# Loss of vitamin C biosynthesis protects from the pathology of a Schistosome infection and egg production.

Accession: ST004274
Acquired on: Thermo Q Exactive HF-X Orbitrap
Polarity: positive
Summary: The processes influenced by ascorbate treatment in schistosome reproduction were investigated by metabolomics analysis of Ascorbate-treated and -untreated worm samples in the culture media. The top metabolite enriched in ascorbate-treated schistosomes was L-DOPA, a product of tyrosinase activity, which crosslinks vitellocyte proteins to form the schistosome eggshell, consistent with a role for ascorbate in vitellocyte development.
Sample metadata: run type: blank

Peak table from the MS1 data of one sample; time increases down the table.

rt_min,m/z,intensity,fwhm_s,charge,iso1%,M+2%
1.86,182.190,8.5e4,10,-,-,-
1.86,213.147,7.4e4,8,-,-,-
1.88,123.080,5.3e5,8,-,-,-
1.88,156.138,3.7e5,22,-,-,-
1.88,189.123,3.3e5,14,-,-,-
1.88,165.091,2.3e5,10,-,-,-
1.88,144.928,1.9e5,7,-,-,-
1.88,205.118,1.9e5,19,-,-,-
1.88,89.071,1.8e5,20,-,-,-
1.88,252.048,1.7e5,9,-,-,-
1.88,154.086,1.2e5,19,-,-,-
1.88,157.097,1.1e5,9,-,-,-
1.88,85.028,9.7e4,14,-,-,-
1.88,193.159,8.9e4,17,-,-,-
1.88,373.097,7.3e4,8,-,-,-
1.89,203.007,3.5e5,14,-,-,-
1.89,244.034,1.7e5,24,-,-,-
1.89,420.200,1.7e5,23,-,-,-
1.89,179.063,1.6e5,15,-,-,-
1.89,119.126,1.1e5,14,-,-,-
1.89,250.190,1.1e5,14,-,-,-
1.89,295.102,1.0e5,7,-,-,-
1.89,328.320,1.0e5,10,-,-,-
1.89,398.398,8.5e4,13,-,-,-
1.89,322.077,8.3e4,28,-,-,-
1.89,413.175,7.3e4,13,-,-,-
1.91,214.090,1.2e6,20,-,-,-
1.91,217.199,5.4e5,24,-,-,-
1.91,225.431,3.3e5,18,-,-,-
1.91,425.156,2.8e5,14,-,-,-
1.91,154.946,2.3e5,15,-,-,-
1.91,212.152,2.3e5,25,-,-,-
1.91,213.094,1.5e5,23,-,-,-
1.91,89.107,1.4e5,16,-,-,-
1.91,232.190,1.3e5,11,-,-,-
1.91,634.450,1.3e5,35,-,-,-
1.91,199.001,1.3e5,17,-,-,-
1.91,230.211,1.2e5,11,-,-,-
1.91,77.873,1.1e5,23,-,-,-
1.91,124.075,1.1e5,38,-,-,-
1.91,88.021,9.4e4,23,-,-,-
1.91,447.115,8.9e4,17,-,-,-
1.93,130.159,1.4e6,46,-,-,-
1.93,122.081,1.2e6,24,-,-,-
1.93,212.100,5.3e5,15,-,-,-
1.93,239.105,5.3e5,24,-,-,-
1.93,112.087,5.0e5,23,-,-,-
1.93,152.948,3.9e5,16,-,-,-
1.93,300.197,3.1e5,10,-,-,-
1.93,81.988,2.2e5,16,-,-,-
1.93,182.029,2.1e5,30,-,-,-
1.93,244.190,2.0e5,9,-,-,-
1.93,212.200,2.0e5,22,-,-,-
1.93,130.049,1.8e5,17,-,-,-
1.93,163.123,1.8e5,9,-,-,-
1.93,88.112,1.7e5,22,-,-,-
1.93,236.140,1.7e5,10,-,-,-
1.93,129.102,1.6e5,27,-,-,-
1.93,342.336,1.5e5,25,-,-,-
1.93,129.104,1.4e5,5,-,-,-
1.93,170.153,1.2e5,13,-,-,-
1.93,251.150,1.2e5,16,-,-,-
1.93,237.111,1.0e5,18,-,-,-
1.93,233.149,9.1e4,16,-,-,-
1.95,128.134,4.4e5,14,-,-,-
1.95,128.080,4.3e5,15,-,-,-
1.95,100.075,3.3e5,13,-,-,-
1.95,166.090,2.0e5,17,-,-,-
1.95,300.289,1.1e5,44,-,-,-
1.95,84.911,8.4e4,9,-,-,-
1.97,184.169,1.5e6,27,-,-,-
1.97,244.226,1.9e5,17,-,-,-
1.97,187.126,1.7e5,15,-,-,-
1.97,678.472,1.6e5,25,-,-,-
1.97,99.080,1.5e5,14,-,-,-
1.97,218.981,1.4e5,28,-,-,-
1.97,610.182,1.2e5,11,-,-,-
1.97,220.117,1.1e5,28,-,-,-
1.97,404.218,1.1e5,20,-,-,-
1.97,355.062,1.0e5,22,-,-,-
1.97,186.112,1.0e5,15,-,-,-
1.99,423.181,5.1e5,14,-,-,-
1.99,72.081,3.4e5,8,-,-,-
1.99,128.103,3.1e5,15,-,-,-
1.99,219.133,2.4e5,15,-,-,-
1.99,172.152,2.2e5,22,-,-,-
1.99,283.174,1.9e5,23,-,-,-
1.99,166.081,1.7e5,20,-,-,-
1.99,304.298,1.5e5,7,-,-,-
1.99,128.099,1.5e5,18,-,-,-
1.99,128.096,1.4e5,11,-,-,-
1.99,272.257,1.4e5,20,-,-,-
1.99,173.136,1.3e5,26,-,-,-
1.99,194.084,1.2e5,13,-,-,-
1.99,279.092,1.2e5,30,-,-,-
1.99,99.091,9.8e4,14,-,-,-
1.99,151.148,6.1e4,8,-,-,-
2.01,222.052,8.2e5,31,-,-,-
2.01,119.089,7.1e5,10,-,-,-
2.01,257.146,4.8e5,5,-,-,-
2.01,244.201,4.0e5,13,-,-,-
2.01,100.112,3.1e5,5,-,-,-
2.01,203.183,2.6e5,23,-,-,-
2.01,142.122,2.5e5,15,-,-,-
2.01,166.090,2.5e5,22,-,-,-
2.01,118.110,2.0e5,26,-,-,-
2.01,167.154,1.9e5,11,-,-,-
2.01,133.105,1.9e5,13,-,-,-
2.01,146.081,1.9e5,20,-,-,-
2.01,145.015,1.9e5,8,-,-,-
2.01,128.115,1.8e5,15,-,-,-
2.01,245.135,1.7e5,8,-,-,-
2.01,192.138,1.6e5,27,-,-,-
2.01,135.080,1.3e5,11,-,-,-
2.01,77.828,1.1e5,36,-,-,-
2.01,204.122,1.0e5,7,-,-,-
2.01,169.086,9.7e4,9,-,-,-
2.01,195.087,9.6e4,7,-,-,-
2.01,385.163,9.5e4,13,-,-,-
2.01,82.052,9.4e4,43,-,-,-
2.01,316.221,9.1e4,9,-,-,-
2.03,123.117,2.7e5,16,-,-,-
2.03,300.200,2.3e5,27,-,-,-
2.03,81.045,2.1e5,20,-,-,-
2.03,346.222,1.2e5,15,-,-,-
2.03,168.138,1.1e5,23,-,-,-
2.03,432.248,1.0e5,16,-,-,-
2.03,230.174,8.7e4,14,-,-,-
2.03,365.206,8.4e4,9,-,-,-
2.03,77.884,7.0e4,7,-,-,-
2.05,160.133,3.6e5,20,-,-,-
2.05,185.172,1.7e5,13,-,-,-
2.05,213.159,1.2e5,31,-,-,-
2.05,148.096,1.2e5,10,-,-,-
2.05,265.107,1.1e5,10,-,-,-
2.05,438.377,1.0e5,6,-,-,-
2.05,327.200,9.5e4,18,-,-,-
2.05,101.071,6.9e4,10,-,-,-
2.06,123.080,3.3e5,11,-,-,-
2.06,76.039,2.2e5,26,-,-,-
2.06,83.085,1.2e5,13,-,-,-
2.06,198.148,1.0e5,19,-,-,-
2.08,103.955,4.2e5,26,-,-,-
2.08,672.406,2.0e5,17,-,-,-
2.08,99.044,1.4e5,13,-,-,-
2.10,332.315,1.5e5,24,-,-,-
2.10,516.300,1.4e5,20,-,-,-
2.10,124.058,9.6e4,16,-,-,-
2.10,95.049,8.8e4,13,-,-,-
2.10,248.058,8.2e4,35,-,-,-
2.10,446.237,7.5e4,15,-,-,-
2.12,315.042,3.9e5,44,-,-,-
2.12,158.154,2.9e5,42,-,-,-
2.12,286.200,1.7e5,8,-,-,-
2.12,87.092,1.5e5,22,-,-,-
2.12,403.975,1.5e5,10,-,-,-
2.12,131.162,1.3e5,18,-,-,-
2.12,405.973,1.1e5,39,-,-,-
2.12,496.419,6.9e4,10,-,-,-
2.14,128.110,4.9e5,8,-,-,-
2.14,168.123,4.2e5,24,-,-,-
2.14,212.101,3.4e5,13,-,-,-
2.14,152.949,2.4e5,8,-,-,-
2.14,113.071,1.1e5,26,-,-,-
2.14,295.102,7.7e4,14,-,-,-
2.14,300.700,7.4e4,11,-,-,-
2.14,472.274,7.2e4,11,-,-,-
2.16,174.148,7.3e5,41,-,-,-
2.16,304.284,2.7e5,27,-,-,-
2.16,358.979,2.6e5,47,-,-,-
2.16,328.841,1.1e5,24,-,-,-
2.16,300.470,1.0e5,31,-,-,-
2.16,141.091,8.0e4,15,-,-,-
2.18,335.278,8.4e4,24,-,-,-
2.18,525.373,7.9e4,21,-,-,-
2.18,144.138,7.6e4,15,-,-,-
2.20,166.097,3.6e5,14,-,-,-
2.20,168.922,2.2e5,13,-,-,-
2.20,207.017,2.1e5,13,-,-,-
2.20,417.773,1.9e5,9,-,-,-
2.20,269.174,1.4e5,22,-,-,-
2.20,133.085,1.2e5,10,-,-,-
2.20,585.336,1.1e5,18,-,-,-
2.20,147.013,9.8e4,39,-,-,-
2.20,87.044,9.0e4,11,-,-,-
2.20,226.216,8.6e4,13,-,-,-
2.20,328.320,8.5e4,13,-,-,-
2.20,241.881,8.2e4,21,-,-,-
2.20,419.169,6.0e4,9,-,-,-
2.22,151.096,7.8e5,26,-,-,-
2.22,146.977,1.0e5,14,-,-,-
2.22,88.021,9.8e4,21,-,-,-
2.22,194.117,6.6e4,7,-,-,-
2.22,205.993,6.2e4,11,-,-,-
2.24,188.164,2.3e5,14,-,-,-
2.24,193.002,1.5e5,3,-,-,-
2.24,360.976,1.4e5,19,-,-,-
2.24,518.316,1.3e5,27,-,-,-
2.25,124.087,3.4e5,13,-,-,-
2.25,89.060,1.5e5,23,-,-,-
